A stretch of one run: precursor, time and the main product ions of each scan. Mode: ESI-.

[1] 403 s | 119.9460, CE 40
61.987:100 119.946:3

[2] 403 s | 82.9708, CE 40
52.671:86 75.543:96 80.060:100

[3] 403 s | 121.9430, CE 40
61.987:100 121.943:5

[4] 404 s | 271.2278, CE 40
92.927:3 94.924:9 96.921:2 223.206:4 225.222:58 226.226:9 271.228:100

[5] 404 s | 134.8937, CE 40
61.987:1 99.925:5 134.894:100

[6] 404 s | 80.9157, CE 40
80.916:100

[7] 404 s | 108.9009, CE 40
54.074:21 56.226:19 80.061:25 108.901:100

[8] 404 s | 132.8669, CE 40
99.925:18 100.933:17 115.920:100 116.920:13 132.867:39

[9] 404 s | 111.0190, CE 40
68.995:94 111.020:100

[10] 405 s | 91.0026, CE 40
68.310:100

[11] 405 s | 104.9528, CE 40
55.787:97 79.899:100

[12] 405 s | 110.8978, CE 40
68.994:100 79.095:20 110.898:57

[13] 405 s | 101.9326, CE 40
74.961:8 80.069:5 101.934:100

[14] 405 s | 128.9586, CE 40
53.342:4 61.987:100 80.137:4 113.926:28

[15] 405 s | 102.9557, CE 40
53.664:88 57.033:91 57.194:98 68.619:91 75.836:100

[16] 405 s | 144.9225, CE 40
61.987:100

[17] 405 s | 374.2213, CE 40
61.987:57 213.173:94 303.118:99 374.225:100

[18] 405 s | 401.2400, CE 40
61.987:100 92.927:11 294.319:8 303.094:43

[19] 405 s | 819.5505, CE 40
61.987:100 279.233:15 280.238:6 281.249:13 303.091:4 768.549:5 769.552:11

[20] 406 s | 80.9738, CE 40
80.916:100 80.939:1

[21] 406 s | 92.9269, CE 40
92.927:100 93.034:1

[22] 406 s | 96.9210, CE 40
78.958:24 79.957:11 96.921:100

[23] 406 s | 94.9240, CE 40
78.958:6 79.956:3 94.924:100

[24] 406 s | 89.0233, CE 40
63.098:1 71.012:2 89.023:100

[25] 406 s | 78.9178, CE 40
78.918:100

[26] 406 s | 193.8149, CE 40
158.846:10 160.841:100 193.815:4

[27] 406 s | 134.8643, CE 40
61.987:19 99.925:87 134.868:100

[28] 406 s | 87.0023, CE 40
71.013:2 87.002:100

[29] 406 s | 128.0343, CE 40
60.258:6 61.987:100 128.035:48

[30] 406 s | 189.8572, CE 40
61.987:24 80.067:6 143.864:100 145.862:11 148.043:6 161.874:11 189.857:10

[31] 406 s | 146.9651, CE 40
61.987:100

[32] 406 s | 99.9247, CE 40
83.931:1 99.925:100

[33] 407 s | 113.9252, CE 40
97.930:10 99.925:100 113.925:34

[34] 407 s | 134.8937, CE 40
61.987:1 99.925:4 134.894:100

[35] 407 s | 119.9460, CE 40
61.987:100

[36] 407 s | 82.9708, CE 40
82.953:100

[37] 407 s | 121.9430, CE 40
61.987:100 121.943:5

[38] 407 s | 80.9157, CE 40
80.916:100 80.937:1

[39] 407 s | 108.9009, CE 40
78.716:23 108.901:100

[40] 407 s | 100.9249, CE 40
55.084:82 59.012:77 83.929:92 93.115:100

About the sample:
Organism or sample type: Homo sapiens
Acquired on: Thermo Orbitrap Exploris 120
Study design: Whole blood metabolomics of patients with maple syrup urine disease (BCKDHA mutation), patients after liver transplantation, and healthy controls. The design compares disease and post-transplant groups with healthy controls in positive and negative ion modes.
Sample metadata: material: whole blood; method: negative ion mode, C18; chromatography: Reversed phase; ACQUITY UPLC BEH C18 (100 x 2.1mm,1.7um)
Title: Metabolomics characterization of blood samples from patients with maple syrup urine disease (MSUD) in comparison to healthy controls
